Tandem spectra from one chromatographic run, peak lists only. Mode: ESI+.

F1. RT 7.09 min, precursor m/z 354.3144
```text
(77.006 98)
(95.030 82)
(99.060 73)
(113.074 80)
(170.095 83)
(175.147 60)
(228.121 156)
(238.889 45)
(243.158 72)
(243.216 73)
(254.208 79)
(262.088 29)
(269.230 79)
(297.283 62)
(298.018 78)
(299.037 86)
(311.351 75)
(313.282 38)
(314.291 167)
(314.750 31)
(316.912 57)
(318.184 102)
(325.075 60)
(331.302 395)
(332.310 185)
(336.262 63)
(339.344 64)
(354.316 1000)
```

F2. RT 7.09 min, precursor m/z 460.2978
```text
(96.085 120)
(119.085 114)
(133.093 121)
(147.114 79)
(189.113 78)
(202.165 98)
(205.168 106)
(207.042 230)
(217.158 83)
(221.136 73)
(223.062 142)
(223.166 97)
(225.043 237)
(228.120 109)
(232.132 141)
(245.181 156)
(250.978 78)
(281.051 165)
(287.251 90)
(297.103 101)
(299.059 124)
(330.182 128)
(351.191 180)
(355.063 129)
(371.107 145)
(371.359 191)
(413.382 99)
(423.360 138)
(441.329 108)
(441.362 83)
(444.344 136)
(457.346 306)
(458.286 74)
(458.348 169)
(458.554 118)
(460.301 1000)
```

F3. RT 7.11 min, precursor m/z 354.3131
```text
(85.102 98)
(101.041 166)
(102.046 77)
(111.062 62)
(113.077 127)
(131.100 46)
(147.079 53)
(173.130 40)
(201.163 46)
(207.204 37)
(211.246 47)
(228.117 135)
(242.195 53)
(251.272 46)
(264.255 46)
(265.248 48)
(290.892 49)
(295.033 57)
(295.282 85)
(295.317 53)
(300.030 91)
(307.220 53)
(310.337 37)
(313.285 255)
(318.850 43)
(320.010 54)
(331.302 489)
(331.882 39)
(332.304 182)
(334.316 46)
(334.653 38)
(335.293 35)
(336.301 39)
(338.342 82)
(352.361 40)
(354.316 1000)
```

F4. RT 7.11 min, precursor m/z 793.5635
```text
(189.154 10)
(227.105 8)
(228.116 9)
(260.229 7)
(277.223 8)
(307.209 9)
(339.202 12)
(349.230 8)
(376.739 13)
(397.291 10)
(402.192 8)
(423.356 10)
(448.343 7)
(456.337 8)
(473.313 8)
(482.281 10)
(515.240 7)
(536.121 9)
(543.389 8)
(553.293 12)
(554.275 9)
(559.294 29)
(560.296 7)
(577.708 11)
(611.221 7)
(637.095 9)
(726.494 9)
(753.427 8)
(760.503 16)
(772.576 8)
(775.092 8)
(781.955 11)
(789.611 13)
(789.694 9)
(791.551 7)
(793.564 1000)
```

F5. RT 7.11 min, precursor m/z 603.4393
```text
(89.060 22)
(103.074 17)
(215.129 24)
(217.020 23)
(228.125 25)
(232.050 16)
(259.220 14)
(260.057 19)
(266.174 21)
(299.237 9)
(314.882 12)
(316.179 13)
(318.181 13)
(322.173 11)
(346.760 14)
(353.262 19)
(435.406 10)
(440.348 19)
(453.334 9)
(457.343 42)
(458.374 16)
(473.313 17)
(509.869 13)
(521.312 10)
(522.368 12)
(541.065 12)
(553.319 15)
(576.896 15)
(584.927 12)
(585.376 12)
(595.310 14)
(596.019 13)
(597.186 10)
(601.391 23)
(601.644 12)
(603.443 1000)
```

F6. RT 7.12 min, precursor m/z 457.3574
```text
(86.101 289)
(119.090 476)
(133.084 422)
(161.131 342)
(163.143 320)
(165.151 413)
(175.146 360)
(176.128 489)
(187.109 307)
(191.183 502)
(203.181 342)
(204.007 551)
(205.159 653)
(217.163 316)
(230.078 324)
(231.207 458)
(243.207 418)
(252.083 369)
(253.194 356)
(276.150 382)
(325.288 324)
(338.788 347)
(351.673 556)
(393.188 280)
(397.284 400)
(411.359 840)
(411.389 324)
(412.362 693)
(415.187 289)
(422.343 396)
(439.353 1000)
(440.363 467)
(441.268 298)
(441.339 542)
(455.354 582)
(455.456 387)
```

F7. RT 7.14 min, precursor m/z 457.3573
```text
(97.106 204)
(109.103 691)
(109.118 272)
(159.121 343)
(163.117 190)
(163.150 414)
(187.153 193)
(191.177 210)
(198.229 184)
(203.141 212)
(207.023 215)
(209.133 238)
(215.178 323)
(215.200 229)
(231.215 280)
(236.177 187)
(249.192 212)
(267.211 255)
(284.827 198)
(303.154 224)
(341.148 193)
(355.258 198)
(391.322 201)
(399.209 193)
(405.351 193)
(411.323 227)
(411.367 1000)
(412.369 581)
(413.370 198)
(415.122 190)
(421.363 235)
(435.176 207)
(437.243 196)
(439.354 524)
(440.356 292)
(455.346 524)
```

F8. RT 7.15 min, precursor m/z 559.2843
```text
(117.089 77)
(123.043 161)
(133.085 124)
(138.103 144)
(141.088 113)
(147.099 110)
(191.177 151)
(215.100 85)
(221.137 98)
(221.168 153)
(229.120 130)
(237.072 126)
(241.144 106)
(256.806 91)
(257.006 112)
(283.174 93)
(285.283 89)
(327.202 74)
(329.300 85)
(443.872 70)
(456.339 71)
(479.394 899)
(480.397 160)
(497.397 78)
(500.746 108)
(519.308 83)
(537.074 96)
(543.381 81)
(547.345 74)
(557.309 93)
(559.286 1000)
```

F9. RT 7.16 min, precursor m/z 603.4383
```text
(125.059 24)
(133.085 22)
(161.075 23)
(163.154 24)
(191.124 16)
(203.069 17)
(205.148 26)
(243.127 19)
(245.149 16)
(259.203 20)
(285.148 16)
(313.185 16)
(317.190 20)
(356.974 22)
(377.217 15)
(391.276 16)
(401.198 26)
(401.874 15)
(431.318 16)
(457.362 17)
(483.367 58)
(484.370 47)
(499.345 19)
(513.373 28)
(523.361 66)
(523.440 19)
(524.365 19)
(564.953 17)
(576.374 25)
(585.297 25)
(586.344 17)
(587.119 18)
(599.904 28)
(600.339 20)
(601.375 31)
(603.442 1000)
```

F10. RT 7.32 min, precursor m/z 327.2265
```text
(113.068 160)
(256.172 83)
(272.242 98)
(282.283 130)
(325.233 121)
(325.291 80)
(327.227 1000)
```

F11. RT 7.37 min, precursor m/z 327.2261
```text
(113.963 105)
(123.116 96)
(155.004 113)
(155.022 52)
(164.009 43)
(249.236 99)
(266.185 72)
(267.264 18)
(275.149 135)
(279.190 56)
(295.115 77)
(318.683 101)
(325.274 200)
(327.231 1000)
```

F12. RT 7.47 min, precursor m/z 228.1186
```text
(101.058 19)
(101.324 115)
(228.118 1000)
```

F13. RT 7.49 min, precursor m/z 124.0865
```text
(115.966 131)
(124.086 1000)
```

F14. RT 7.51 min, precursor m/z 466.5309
```text
(103.075 95)
(119.104 21)
(133.084 87)
(165.145 43)
(176.070 47)
(185.184 151)
(191.069 56)
(191.127 71)
(191.158 62)
(197.131 50)
(209.009 41)
(228.136 58)
(267.208 64)
(281.189 41)
(298.344 99)
(299.345 54)
(305.673 56)
(321.234 45)
(351.896 26)
(355.748 33)
(379.126 41)
(384.318 122)
(385.319 64)
(408.350 30)
(409.265 41)
(424.297 26)
(451.364 48)
(454.320 46)
(466.534 1000)
```

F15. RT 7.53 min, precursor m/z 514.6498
```text
(89.060 1000)
(103.076 367)
(115.114 367)
(177.114 671)
(188.099 452)
(220.168 329)
(232.124 305)
(243.210 291)
(253.132 343)
(279.175 371)
(285.251 424)
(316.302 390)
(333.180 476)
(339.277 286)
(360.881 543)
(371.259 376)
(377.207 667)
(389.043 400)
(405.240 291)
(413.279 529)
(450.268 467)
(457.348 276)
(495.269 433)
(496.282 291)
(499.991 381)
(505.804 286)
(511.352 624)
(512.347 386)
(512.974 352)
```

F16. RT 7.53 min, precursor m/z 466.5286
```text
(93.069 57)
(117.087 61)
(171.177 46)
(177.109 48)
(191.131 46)
(192.134 47)
(204.808 44)
(205.147 40)
(214.256 49)
(229.213 35)
(247.213 65)
(249.160 43)
(259.195 44)
(270.305 37)
(273.241 44)
(282.057 44)
(283.285 38)
(298.343 106)
(300.115 25)
(351.204 28)
(351.240 30)
(385.202 27)
(385.245 57)
(393.190 34)
(399.239 41)
(405.320 41)
(428.225 29)
(445.261 42)
(464.338 38)
(466.532 1000)
```

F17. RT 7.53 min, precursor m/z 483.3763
```text
(107.069 115)
(117.091 103)
(133.088 258)
(143.106 105)
(147.101 99)
(177.109 161)
(178.055 123)
(178.120 132)
(195.139 114)
(199.094 99)
(202.998 102)
(225.258 156)
(235.174 132)
(243.144 138)
(247.209 131)
(248.042 105)
(262.272 128)
(315.174 134)
(328.129 149)
(353.204 103)
(417.212 117)
(441.370 172)
(444.400 137)
(451.261 123)
(477.345 100)
(480.301 102)
(481.306 115)
(481.361 755)
(483.377 1000)
```

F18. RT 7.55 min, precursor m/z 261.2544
```text
(79.052 313)
(95.086 335)
(109.100 1000)
(123.114 833)
(124.120 225)
(126.132 215)
(135.152 196)
(137.130 854)
(138.142 165)
(149.117 66)
(151.147 522)
(153.090 247)
(159.113 386)
(165.160 453)
(166.150 111)
(166.169 165)
(179.113 383)
(193.123 206)
(201.173 209)
(205.198 117)
(218.129 240)
(219.892 161)
(245.192 260)
(261.252 997)
```

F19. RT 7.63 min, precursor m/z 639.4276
```text
(89.062 724)
(117.091 564)
(130.084 220)
(133.088 1000)
(141.158 263)
(155.177 184)
(156.191 177)
(161.119 175)
(179.084 218)
(210.118 346)
(221.135 177)
(269.278 182)
(280.056 173)
(297.064 175)
(322.237 481)
(327.190 254)
(333.195 191)
(344.251 200)
(360.356 247)
(377.212 337)
(388.787 245)
(463.403 285)
(527.305 267)
(606.878 344)
(607.888 265)
(609.422 234)
(623.371 243)
(623.863 204)
(626.492 189)
(636.404 418)
(636.898 292)
(637.385 375)
(637.425 310)
(637.480 375)
```

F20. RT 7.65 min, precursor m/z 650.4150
```text
(99.079 136)
(101.090 137)
(133.097 146)
(171.179 155)
(173.009 103)
(175.005 97)
(177.097 133)
(194.130 103)
(208.138 137)
(265.896 98)
(293.187 119)
(310.166 123)
(313.179 103)
(316.170 141)
(331.174 172)
(349.171 96)
(371.157 121)
(374.748 105)
(377.212 140)
(395.222 114)
(443.314 117)
(465.278 123)
(471.364 209)
(472.363 103)
(482.319 136)
(519.349 97)
(555.795 118)
(567.388 110)
(606.409 135)
(617.417 176)
(647.316 107)
(647.478 698)
(647.954 234)
(648.446 123)
(648.475 137)
(650.421 1000)
```

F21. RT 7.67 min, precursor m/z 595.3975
```text
(89.061 616)
(130.088 310)
(131.110 285)
(133.085 504)
(134.086 339)
(155.098 376)
(171.171 318)
(177.109 604)
(178.119 331)
(210.081 310)
(211.201 521)
(227.079 347)
(228.118 347)
(250.086 273)
(361.224 360)
(366.266 401)
(411.388 277)
(443.298 401)
(472.790 331)
(486.391 455)
(515.383 1000)
(562.376 545)
(562.872 322)
(563.370 583)
(563.858 289)
(570.347 355)
(572.372 393)
(573.383 264)
(578.347 434)
(584.409 264)
(591.715 364)
(592.376 694)
(593.356 673)
```

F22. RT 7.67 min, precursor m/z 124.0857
```text
(123.088 121)
(123.111 59)
(124.036 168)
(124.088 1000)
```

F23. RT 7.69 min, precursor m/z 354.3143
```text
(99.066 77)
(113.078 103)
(117.075 58)
(126.971 79)
(128.093 65)
(129.073 57)
(148.082 65)
(174.131 57)
(213.154 97)
(228.112 42)
(240.228 67)
(294.268 36)
(313.292 223)
(314.301 41)
(331.302 500)
(331.822 21)
(332.306 131)
(333.299 82)
(334.658 26)
(336.319 33)
(352.324 49)
(352.364 14)
(354.316 1000)
```

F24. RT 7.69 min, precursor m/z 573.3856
```text
(89.059 417)
(101.064 405)
(101.109 331)
(114.092 318)
(117.102 504)
(133.078 512)
(134.089 355)
(139.146 430)
(177.109 719)
(185.187 294)
(201.105 446)
(229.214 351)
(233.076 318)
(254.143 389)
(269.279 269)
(271.047 326)
(273.238 393)
(278.222 360)
(313.324 360)
(344.260 384)
(371.231 326)
(377.177 310)
(377.213 298)
(378.215 533)
(449.383 306)
(450.258 409)
(461.266 463)
(464.245 273)
(493.419 909)
(525.293 289)
(535.810 310)
(540.880 480)
(570.363 786)
(570.872 269)
(571.351 1000)
(573.386 264)
```

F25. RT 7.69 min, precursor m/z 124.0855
```text
(123.094 116)
(123.117 82)
(124.040 43)
(124.088 1000)
```

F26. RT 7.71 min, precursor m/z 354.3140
```text
(77.013 45)
(80.942 23)
(99.064 47)
(101.042 45)
(113.080 67)
(131.087 54)
(138.127 14)
(141.106 21)
(147.086 55)
(221.231 51)
(225.204 22)
(228.119 94)
(283.242 37)
(295.285 69)
(309.279 24)
(313.290 77)
(313.829 24)
(315.292 28)
(330.288 33)
(331.300 534)
(331.917 34)
(332.293 69)
(335.261 26)
(336.307 45)
(336.352 37)
(337.307 36)
(338.336 34)
(352.354 27)
(354.317 1000)
```

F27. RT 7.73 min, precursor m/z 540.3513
```text
(89.061 23)
(97.098 22)
(125.130 15)
(133.083 23)
(133.158 16)
(177.114 79)
(232.127 35)
(235.042 16)
(239.152 14)
(299.064 17)
(309.708 17)
(313.312 15)
(367.768 16)
(386.227 16)
(395.231 16)
(417.245 17)
(427.292 15)
(432.316 16)
(471.321 15)
(473.317 14)
(485.351 14)
(529.361 25)
(529.864 16)
(530.865 23)
(537.876 72)
(538.386 30)
(540.357 1000)
```

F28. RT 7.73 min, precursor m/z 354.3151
```text
(75.025 56)
(77.006 62)
(85.044 31)
(98.103 28)
(99.064 191)
(101.043 78)
(113.082 70)
(129.073 71)
(130.080 43)
(147.081 157)
(173.133 50)
(183.154 56)
(245.241 61)
(257.231 45)
(288.829 17)
(293.259 49)
(295.283 54)
(303.855 33)
(308.127 37)
(308.893 40)
(313.292 221)
(314.287 48)
(320.014 34)
(329.294 37)
(331.306 349)
(332.306 69)
(333.312 68)
(334.315 48)
(335.044 13)
(336.312 73)
(349.155 25)
(349.313 30)
(350.229 42)
(352.190 78)
(352.322 40)
(354.320 1000)
```

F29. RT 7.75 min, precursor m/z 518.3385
```text
(82.943 24)
(85.104 38)
(89.060 42)
(96.090 26)
(133.085 40)
(141.165 21)
(155.183 34)
(177.114 30)
(221.138 25)
(221.877 27)
(243.120 28)
(263.142 25)
(265.160 28)
(300.317 23)
(314.229 25)
(352.736 26)
(358.330 22)
(391.212 24)
(395.222 30)
(396.219 29)
(437.227 28)
(441.373 36)
(470.159 30)
(482.265 33)
(486.310 21)
(501.359 21)
(507.336 32)
(508.372 37)
(515.395 23)
(515.973 23)
(516.356 36)
(516.397 29)
(518.344 1000)
```

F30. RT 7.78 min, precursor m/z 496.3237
```text
(80.945 34)
(101.060 41)
(133.086 120)
(147.099 71)
(155.013 34)
(165.045 28)
(233.153 25)
(233.178 24)
(235.185 47)
(239.110 43)
(242.283 22)
(254.147 53)
(259.175 41)
(259.260 44)
(277.189 34)
(297.132 31)
(298.349 44)
(327.830 23)
(333.187 40)
(353.224 26)
(373.216 57)
(421.241 22)
(439.295 23)
(441.328 26)
(479.388 34)
(480.395 26)
(481.256 40)
(493.843 56)
(494.564 1000)
(496.329 369)
```

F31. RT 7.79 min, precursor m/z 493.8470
```text
(101.098 500)
(117.092 480)
(134.090 325)
(157.116 365)
(179.116 320)
(196.876 385)
(223.151 250)
(242.287 270)
(266.774 265)
(267.042 365)
(270.309 1000)
(286.093 390)
(299.339 355)
(331.283 355)
(342.945 285)
(363.174 340)
(373.720 350)
(383.166 265)
(396.013 375)
(401.262 165)
(413.341 430)
(414.837 195)
(475.387 110)
(484.842 375)
(485.333 765)
```

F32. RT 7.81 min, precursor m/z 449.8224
```text
(127.154 445)
(133.087 713)
(147.104 302)
(177.118 278)
(184.877 263)
(221.029 201)
(229.003 96)
(232.119 335)
(239.937 316)
(311.135 292)
(313.314 392)
(318.190 177)
(329.185 1000)
(345.197 311)
(357.205 177)
(377.208 689)
(397.951 402)
(404.232 115)
(406.028 302)
(407.345 297)
(409.350 211)
(409.986 344)
(425.090 579)
(427.302 167)
(433.677 220)
(437.228 349)
```

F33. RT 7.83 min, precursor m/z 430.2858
```text
(94.061 152)
(107.084 173)
(123.111 195)
(124.119 178)
(133.045 195)
(149.134 184)
(161.129 137)
(163.146 555)
(166.169 311)
(176.154 120)
(180.182 229)
(191.176 90)
(193.161 120)
(194.981 109)
(205.210 169)
(206.198 92)
(207.177 150)
(208.176 137)
(218.068 163)
(218.202 143)
(219.201 283)
(220.212 150)
(228.120 105)
(234.214 133)
(243.119 99)
(257.187 111)
(279.015 122)
(285.252 107)
(327.197 139)
(390.173 120)
(410.082 99)
(410.383 148)
(427.396 86)
(428.323 99)
(428.393 529)
(430.289 1000)
```

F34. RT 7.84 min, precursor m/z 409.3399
```text
(95.084 633)
(121.101 386)
(123.115 638)
(135.113 1000)
(137.120 319)
(149.129 448)
(160.916 467)
(163.146 195)
(165.173 619)
(179.180 452)
(189.161 686)
(191.154 414)
(191.176 424)
(191.829 290)
(193.192 295)
(199.123 614)
(203.175 338)
(205.156 257)
(205.195 533)
(217.196 567)
(219.209 300)
(228.131 471)
(231.205 443)
(241.050 248)
(241.073 329)
(245.223 362)
(247.254 457)
(257.226 276)
(272.246 338)
(321.199 329)
(325.280 276)
(328.192 233)
(349.167 276)
(366.221 443)
(371.221 310)
(390.676 248)
```

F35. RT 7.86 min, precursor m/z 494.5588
```text
(99.090 6)
(196.868 30)
(198.860 17)
(207.101 26)
(214.037 8)
(227.197 31)
(228.124 26)
(232.127 25)
(242.276 43)
(244.992 30)
(264.207 84)
(270.314 129)
(286.087 31)
(298.344 78)
(315.170 23)
(321.275 35)
(401.260 37)
(410.984 38)
(414.314 34)
(416.810 44)
(449.426 27)
(485.292 21)
(492.553 17)
(492.864 35)
(494.561 1000)
```

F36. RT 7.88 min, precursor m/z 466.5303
```text
(99.114 22)
(117.096 26)
(123.119 38)
(152.083 19)
(198.101 18)
(215.198 16)
(226.218 29)
(242.288 16)
(246.198 13)
(262.014 24)
(266.022 31)
(270.240 30)
(270.315 49)
(287.261 24)
(289.007 21)
(296.794 25)
(297.199 12)
(298.078 7)
(298.343 73)
(299.347 34)
(300.023 20)
(300.354 18)
(331.125 25)
(451.423 15)
(462.828 9)
(464.509 15)
(466.534 1000)
```

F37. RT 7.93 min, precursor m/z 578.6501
```text
(89.060 515)
(138.905 351)
(140.069 694)
(177.113 552)
(187.132 448)
(198.081 157)
(205.167 1000)
(258.829 343)
(260.206 492)
(307.099 463)
(325.086 627)
(326.396 701)
(326.962 500)
(335.320 164)
(336.242 425)
(400.246 500)
(400.893 589)
(411.734 455)
(426.848 381)
(427.200 358)
(480.139 388)
(483.346 172)
(503.306 179)
(526.061 425)
(527.810 425)
(537.537 627)
(539.022 284)
(539.353 492)
(540.232 492)
(543.408 276)
(576.368 119)
(576.410 672)
(577.111 209)
```

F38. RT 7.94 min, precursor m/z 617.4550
```text
(101.085 18)
(102.060 13)
(117.091 14)
(176.065 12)
(185.164 10)
(206.142 12)
(219.155 12)
(228.121 21)
(281.046 7)
(282.196 10)
(349.142 7)
(360.165 9)
(376.315 6)
(389.335 9)
(407.268 10)
(444.257 7)
(449.231 13)
(465.356 11)
(500.353 6)
(572.216 9)
(608.917 8)
(614.510 9)
(614.608 6)
(614.904 21)
(615.433 14)
(615.491 7)
(617.459 1000)
```

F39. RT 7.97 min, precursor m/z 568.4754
```text
(85.102 281)
(126.132 193)
(128.826 196)
(133.083 420)
(141.024 275)
(185.183 278)
(190.998 233)
(215.050 254)
(241.197 293)
(260.200 187)
(287.206 242)
(298.352 166)
(299.304 151)
(310.307 172)
(327.199 109)
(359.926 193)
(396.656 148)
(419.370 205)
(454.371 169)
(463.238 242)
(479.246 269)
(533.298 127)
(551.459 628)
(553.455 151)
(561.217 242)
(565.551 121)
(565.595 127)
(565.642 133)
(565.706 263)
(566.627 595)
(566.682 208)
(568.471 1000)
```

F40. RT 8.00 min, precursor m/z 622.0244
```text
(87.041 58)
(134.089 50)
(161.115 67)
(190.905 47)
(213.104 58)
(229.924 45)
(236.162 56)
(269.941 37)
(269.997 110)
(270.913 43)
(272.933 43)
(274.936 42)
(289.181 49)
(289.939 56)
(290.928 78)
(301.214 38)
(303.232 54)
(305.141 51)
(313.095 47)
(317.209 38)
(389.241 34)
(413.973 40)
(414.977 45)
(420.308 36)
(471.064 35)
(476.985 55)
(481.380 65)
(554.090 35)
(558.008 59)
(577.400 40)
(619.422 385)
(619.482 47)
(619.916 97)
(620.430 35)
(620.461 47)
(622.032 1000)
```

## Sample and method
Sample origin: Homo sapiens
Instrument: maXis
Preparation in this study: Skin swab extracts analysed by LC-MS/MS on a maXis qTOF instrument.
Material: skin swab extract
Dataset: skin swabs
